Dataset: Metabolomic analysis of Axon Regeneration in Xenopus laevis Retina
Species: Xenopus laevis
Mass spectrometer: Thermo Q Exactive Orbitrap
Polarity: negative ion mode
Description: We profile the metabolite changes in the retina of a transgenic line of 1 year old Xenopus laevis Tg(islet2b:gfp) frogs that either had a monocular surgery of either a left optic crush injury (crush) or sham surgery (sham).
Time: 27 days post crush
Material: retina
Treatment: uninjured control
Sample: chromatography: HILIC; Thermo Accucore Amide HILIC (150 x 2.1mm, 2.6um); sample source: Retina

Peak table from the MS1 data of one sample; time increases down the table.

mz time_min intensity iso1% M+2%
189.8575 13.10 3.8e4 - -
205.8392 13.10 3.1e4 - -
204.9437 13.10 2.2e4 - -
182.8961 13.10 6.0e3 - -
146.9377 13.10 5.9e3 - -
160.8378 13.10 5.6e3 - -
170.9435 13.10 5.4e3 - -
191.8546 13.10 5.4e3 - -
157.8715 13.10 4.7e3 - -
185.8651 13.10 4.7e3 - -
125.8992 13.10 4.2e3 - -
203.9467 13.10 3.9e3 - -
196.9119 13.10 3.7e3 - -
160.9534 13.10 3.6e3 - -
124.0063 13.10 3.6e3 - -
159.8779 13.10 3.5e3 - -
206.9441 13.10 3.1e3 - -
174.8643 13.10 3.0e3 - -
157.8622 13.10 2.5e3 - -
150.9246 13.10 2.4e3 - -
125.8719 13.10 2.3e3 - -
150.8857 13.10 2.0e3 - -
188.9326 13.10 1.9e3 - -
181.8993 13.10 1.9e3 - -
188.8608 13.10 1.9e3 - -
174.0940 13.10 1.9e3 - -
217.9625 13.10 1.7e3 - -
87.7182 13.11 3.4e3 - -
84.9499 13.13 2.5e4 - -
92.0058 13.13 1.9e4 - -
200.8050 13.13 7.4e3 - -
92.9268 13.13 7.2e3 - -
93.0067 13.13 6.4e3 - -
305.9634 13.13 2.0e3 - -
255.8222 13.15 2.4e4 - -
258.0466 13.15 1.9e4 - -
200.1189 13.15 5.6e3 - -
186.1031 13.15 5.6e3 - -
214.1346 13.15 5.0e3 - -
203.7986 13.15 5.0e3 - -
148.0065 13.15 4.7e3 - -
140.9118 13.15 4.4e3 - -
236.0869 13.15 3.0e3 - -
162.8418 13.15 2.9e3 - -
236.0958 13.15 2.8e3 - -
164.8387 13.15 2.7e3 - -
87.7205 13.15 2.3e3 - -
182.0219 13.15 2.2e3 - -
220.8140 13.15 1.8e3 - -
257.8193 13.18 2.4e4 - -
189.8575 13.18 2.3e4 - -
190.9279 13.18 1.4e4 - -
123.9010 13.18 1.1e4 - -
223.8492 13.18 1.0e4 - -
316.9480 13.18 7.1e3 - -
159.8443 13.18 6.9e3 - -
257.0529 13.18 6.7e3 - -
155.8732 13.18 6.5e3 - -
437.6874 13.18 5.1e3 - -
211.0647 13.18 4.6e3 - -
177.8441 13.18 4.3e3 - -
219.0966 13.18 4.1e3 - -
173.0843 13.18 3.9e3 - -
118.9296 13.18 3.6e3 - -
221.8003 13.18 3.4e3 - -
264.9346 13.18 3.0e3 - -
116.9714 13.18 2.2e3 - -
253.8268 13.18 2.1e3 - -
87.7128 13.18 2.1e3 - -
398.9510 13.18 1.9e3 - -
166.9149 13.18 1.9e3 - -
82.9706 13.22 3.9e4 - -
92.0058 13.22 3.0e4 - -
119.0339 13.22 2.2e4 - -
92.9268 13.22 1.5e4 - -
441.6813 13.22 1.2e4 - -
94.9893 13.22 1.1e4 - -
439.6844 13.22 1.1e4 - -
94.9238 13.22 1.0e4 - -
259.8164 13.22 9.8e3 - -
107.9927 13.22 9.7e3 - -
443.6785 13.22 7.6e3 - -
330.9638 13.22 6.5e3 - -
421.2269 13.22 4.3e3 - -
196.9465 13.22 3.6e3 - -
137.0081 13.22 3.6e3 - -
418.6057 13.22 2.7e3 - -
411.6532 13.22 2.7e3 - -
789.4497 13.22 2.6e3 - -
203.8439 13.22 2.5e3 - -
121.9429 13.22 2.2e3 - -
130.9557 13.22 2.1e3 - -
152.8828 13.22 1.9e3 - -
180.9724 13.25 3.4e4 - -
248.9604 13.25 1.9e4 - -
262.9763 13.25 7.3e3 - -
384.9356 13.25 3.9e3 - -
150.9407 13.25 3.2e3 - -
171.8703 13.25 3.2e3 - -
87.7206 13.25 2.4e3 - -
256.8220 13.25 2.1e3 - -
187.8601 13.29 5.4e3 - -
255.8222 13.39 3.8e4 - -
84.9499 13.39 3.8e4 - -
257.8193 13.39 3.6e4 - -
134.8650 13.39 3.4e4 - -
82.9706 13.39 3.3e4 - -
221.8521 13.39 3.0e4 - -
219.8550 13.39 2.7e4 - -
92.0058 13.39 2.5e4 - -
180.9724 13.39 2.2e4 - -
136.8621 13.39 2.2e4 - -
439.6844 13.39 2.0e4 - -
128.9585 13.39 1.5e4 - -
92.9268 13.39 1.5e4 - -
119.0339 13.39 1.3e4 - -
259.8164 13.39 1.2e4 - -
248.9605 13.39 1.1e4 - -
136.8609 13.39 1.1e4 - -
93.0067 13.39 9.5e3 - -
123.9010 13.39 8.7e3 - -
203.7986 13.39 7.1e3 - -
94.9893 13.39 6.2e3 - -
155.8733 13.39 5.9e3 - -
159.8444 13.39 5.3e3 - -
140.9118 13.39 4.6e3 - -
222.0800 13.39 3.8e3 - -
146.9650 13.39 3.1e3 - -
415.6474 13.39 2.7e3 - -
117.9999 13.39 2.6e3 - -
134.8936 13.46 4.1e3 - -
82.9528 13.48 3.9e4 - -
439.6844 13.48 2.6e4 - -
441.6814 13.48 2.5e4 - -
443.6785 13.48 1.5e4 - -
381.1603 13.48 1.2e4 15 -
128.9585 13.48 9.0e3 - -
159.8442 13.48 7.8e3 - -
214.1346 13.48 7.4e3 - -
203.7986 13.48 6.9e3 - -
138.8590 13.48 5.1e3 - -
471.7097 13.48 4.6e3 - -
258.8191 13.48 4.3e3 - -
142.9088 13.48 4.0e3 - -
125.8985 13.48 3.5e3 - -
168.9118 13.48 2.7e3 - -
150.9406 13.48 2.0e3 - -
164.8991 13.48 1.9e3 - -
205.8392 13.52 3.9e4 - -
136.8621 13.52 3.8e4 - -
158.8459 13.52 3.8e4 - -
235.0835 13.52 3.4e4 - -
180.9724 13.52 2.8e4 - -
84.9499 13.52 2.5e4 - -
259.8163 13.52 2.4e4 - -
82.9706 13.52 2.2e4 - -
161.8415 13.52 2.1e4 - -
187.8604 13.52 1.8e4 - -
166.8324 13.52 1.7e4 - -
119.0339 13.52 1.5e4 - -
223.8492 13.52 1.5e4 - -
248.9605 13.52 1.5e4 - -
92.0058 13.52 1.4e4 - -
123.9010 13.52 1.4e4 - -
102.9556 13.52 1.3e4 - -
136.8609 13.52 1.2e4 - -
209.8333 13.52 1.2e4 - -
286.0811 13.52 1.1e4 - -
92.9268 13.52 1.1e4 - -
148.0064 13.52 9.6e3 - -
421.2269 13.52 8.4e3 - -
172.8671 13.52 8.2e3 - -
200.1188 13.52 7.4e3 - -
119.9459 13.52 7.2e3 - -
135.9700 13.52 6.7e3 - -
194.9881 13.52 6.2e3 - -
118.9297 13.52 6.0e3 - -
170.9435 13.52 5.9e3 - -
262.9762 13.52 5.8e3 - -
330.9639 13.52 5.3e3 - -
173.0843 13.52 5.1e3 - -
182.0219 13.52 4.1e3 - -
116.0028 13.52 4.1e3 - -
196.9464 13.52 3.9e3 - -
166.9147 13.52 3.8e3 - -
280.0702 13.52 2.8e3 - -
182.9880 13.52 2.8e3 - -
197.0379 13.52 2.4e3 - -
169.8330 13.52 2.3e3 - -
68.9944 13.52 1.9e3 - -
87.7170 13.53 2.2e3 - -
87.7158 13.53 1.9e3 - -
87.7146 13.55 1.8e3 - -
105.0181 13.62 4.0e4 - -
132.8668 13.62 2.8e4 - -
82.9706 13.62 2.1e4 - -
92.0058 13.62 1.0e4 - -
92.9268 13.62 6.9e3 - -
107.9927 13.62 4.3e3 - -
94.9893 13.62 3.5e3 - -
134.8650 13.66 4.2e4 - -
205.8392 13.66 3.7e4 - -
207.8363 13.66 3.6e4 - -
256.0495 13.66 3.2e4 12 -
193.8151 13.66 3.0e4 - -
136.8621 13.66 2.8e4 - -
180.9724 13.66 2.8e4 - -
158.8459 13.66 2.4e4 - -
127.0002 13.66 1.9e4 - -
128.9586 13.66 1.8e4 - -
259.8164 13.66 1.7e4 - -
248.9605 13.66 1.4e4 - -
223.8492 13.66 1.4e4 - -
119.0339 13.66 1.3e4 - -
166.8324 13.66 1.3e4 - -
209.8334 13.66 1.2e4 - -
187.8605 13.66 1.1e4 - -
123.9010 13.66 9.7e3 - -
136.8609 13.66 9.6e3 - -
170.8701 13.66 9.1e3 - -
163.8387 13.66 8.8e3 - -
159.8443 13.66 8.5e3 - -
189.8575 13.66 8.5e3 - -
172.8672 13.66 7.6e3 - -
129.9748 13.66 6.9e3 - -
138.8592 13.66 6.2e3 - -
316.9480 13.66 6.1e3 - -
194.9882 13.66 5.9e3 - -
262.9763 13.66 5.7e3 - -
135.9700 13.66 4.9e3 - -
437.6877 13.66 4.4e3 - -
118.9297 13.66 4.4e3 - -
125.8992 13.66 3.7e3 - -
146.9650 13.66 3.6e3 - -
256.8219 13.66 3.1e3 - -
171.8702 13.66 2.7e3 - -
150.8858 13.66 2.2e3 - -
82.9706 13.71 1.8e4 - -
197.8023 13.78 5.9e3 - -
195.8051 13.78 4.9e3 - -
415.6472 13.78 2.3e3 - -
184.0190 13.78 1.9e3 - -
381.1603 13.79 1.4e4 33 -
134.8935 13.79 1.3e4 - -
129.9747 13.79 1.1e4 - -
421.2270 13.79 1.0e4 23 -
140.9118 13.79 9.8e3 - -
135.9700 13.79 9.6e3 - -
148.0065 13.79 9.0e3 - -
188.8969 13.79 8.2e3 - -
200.1188 13.79 8.0e3 - -
155.8733 13.79 8.0e3 - -
316.9480 13.79 7.7e3 - -
186.1031 13.79 7.5e3 - -
214.1346 13.79 7.2e3 - -
116.9274 13.79 6.8e3 - -
116.0028 13.79 6.7e3 - -
142.9088 13.79 6.3e3 - -
146.9650 13.79 6.0e3 - -
153.8677 13.79 5.8e3 - -
190.8939 13.79 5.6e3 - -
167.9309 13.79 5.2e3 - -
117.9999 13.79 4.7e3 - -
167.8359 13.79 4.2e3 - -
228.9938 13.79 4.1e3 - -
280.0702 13.79 4.0e3 - -
197.0379 13.79 3.9e3 - -
144.9225 13.79 3.9e3 - -
169.8328 13.79 3.5e3 - -
168.9118 13.79 3.4e3 - -
325.1846 13.79 2.8e3 - -
231.0708 13.79 2.6e3 - -
70.9447 13.79 2.5e3 - -
230.0071 13.79 2.3e3 - -
169.9280 13.79 2.2e3 - -
199.0350 13.79 2.2e3 - -
197.9627 13.79 1.9e3 - -
166.9147 13.81 6.3e3 - -
182.0219 13.81 5.8e3 - -
136.8907 13.81 4.6e3 - -
155.8647 13.81 3.9e3 - -
256.9942 13.81 3.9e3 - -
162.9020 13.81 3.0e3 - -
87.7169 13.81 2.3e3 - -
282.0673 13.81 2.2e3 - -
211.9730 13.81 2.1e3 - -
254.9971 13.81 1.9e3 - -
72.9418 13.81 1.8e3 - -
84.9499 13.83 3.6e4 - -
235.0835 13.83 3.1e4 14 -
259.8164 13.83 3.0e4 - -
127.0002 13.83 2.1e4 - -
136.8609 13.83 1.7e4 - -
159.8443 13.83 1.6e4 - -
443.6784 13.83 1.4e4 - -
170.9435 13.83 8.1e3 - -
469.7127 13.83 6.2e3 - -
118.9297 13.83 5.7e3 - -
150.8857 13.83 4.5e3 - -
222.0800 13.83 4.4e3 - -
189.9309 13.83 4.4e3 - -
196.9465 13.83 4.0e3 - -
264.9346 13.83 3.8e3 - -
174.9553 13.83 3.7e3 - -
411.6532 13.83 3.2e3 - -
150.9407 13.83 3.2e3 - -
250.1116 13.83 3.0e3 - -
180.9724 13.85 3.9e4 - -
82.9706 13.85 3.7e4 - -
128.9585 13.85 3.0e4 - -
441.6814 13.85 2.8e4 - -
158.8459 13.85 2.4e4 - -
161.8415 13.85 2.2e4 - -
248.9605 13.85 2.1e4 - -
123.9010 13.85 1.9e4 - -
119.0339 13.85 1.8e4 - -
92.9268 13.85 1.8e4 - -
223.8492 13.85 1.5e4 - -
209.8333 13.85 1.4e4 - -
163.8386 13.85 1.3e4 - -
166.8324 13.85 1.3e4 - -
94.9238 13.85 1.1e4 - -
119.9459 13.85 1.1e4 - -
437.6875 13.85 1.1e4 - -
203.7986 13.85 1.1e4 - -
194.9882 13.85 9.9e3 - -
108.9008 13.85 8.4e3 - -
138.8591 13.85 8.2e3 - -
124.0063 13.85 8.0e3 - -
330.9639 13.85 7.8e3 - -
170.8701 13.85 7.2e3 - -
262.9763 13.85 7.2e3 - -
445.6755 13.85 6.8e3 - -
258.8191 13.85 6.6e3 - -
467.7157 13.85 6.5e3 - -
177.8441 13.85 6.3e3 - -
172.8672 13.85 5.7e3 - -
173.0843 13.85 5.5e3 - -
471.7095 13.85 5.5e3 - -
180.8990 13.85 5.3e3 - -
89.0231 13.85 4.8e3 - -
169.8732 13.85 4.7e3 - -
94.9893 13.85 4.6e3 - -
152.8828 13.85 4.6e3 - -
179.9021 13.85 4.0e3 - -
110.8978 13.85 3.9e3 - -
171.8703 13.85 3.8e3 - -
116.9714 13.85 3.5e3 - -
172.9406 13.85 3.1e3 - -
434.5794 13.85 2.7e3 - -
465.7187 13.85 2.5e3 - -
186.8829 13.85 2.0e3 - -
240.9286 13.85 1.8e3 - -
789.4651 13.93 2.0e3 - -
92.0058 13.97 3.6e4 - -
119.0339 13.97 3.1e4 - -
128.9585 13.97 3.1e4 - -
92.9268 13.97 2.3e4 - -
161.8414 13.97 2.3e4 - -
421.2270 13.97 1.9e4 - -
381.1603 13.97 1.7e4 28 -
158.8458 13.97 1.6e4 - -
129.9748 13.97 1.6e4 - -
119.9459 13.97 1.4e4 - -
94.9239 13.97 1.3e4 - -
186.1030 13.97 1.1e4 - -
203.7986 13.97 1.1e4 - -
116.0028 13.97 1.1e4 - -
93.0067 13.97 1.1e4 - -
194.9882 13.97 1.1e4 - -
200.1188 13.97 9.5e3 - -
182.0219 13.97 8.6e3 - -
107.9927 13.97 8.5e3 - -
238.9316 13.97 8.4e3 - -
167.9310 13.97 8.2e3 - -
135.9700 13.97 7.8e3 - -
142.9089 13.97 7.8e3 - -
94.9893 13.97 7.3e3 - -
117.9999 13.97 6.7e3 - -
236.0959 13.97 6.1e3 - -
280.0702 13.97 5.8e3 - -
199.0350 13.97 5.4e3 - -
137.0082 13.97 4.8e3 - -
206.0124 13.97 3.6e3 - -
96.9864 13.97 2.9e3 - -
163.9878 13.97 2.7e3 - -
179.8398 13.97 2.5e3 - -
114.9887 13.97 2.1e3 - -
441.6815 14.00 2.5e4 - -
223.8492 14.00 1.5e4 - -
155.8733 14.00 8.6e3 - -
187.8605 14.00 7.9e3 - -
127.8963 14.00 2.9e3 - -
789.4460 14.00 2.6e3 - -
398.9513 14.00 2.6e3 - -
87.7165 14.00 2.4e3 - -
80.9735 14.02 4.0e4 - -
259.8164 14.02 2.9e4 - -
439.6845 14.02 2.4e4 - -
248.9605 14.02 2.3e4 - -
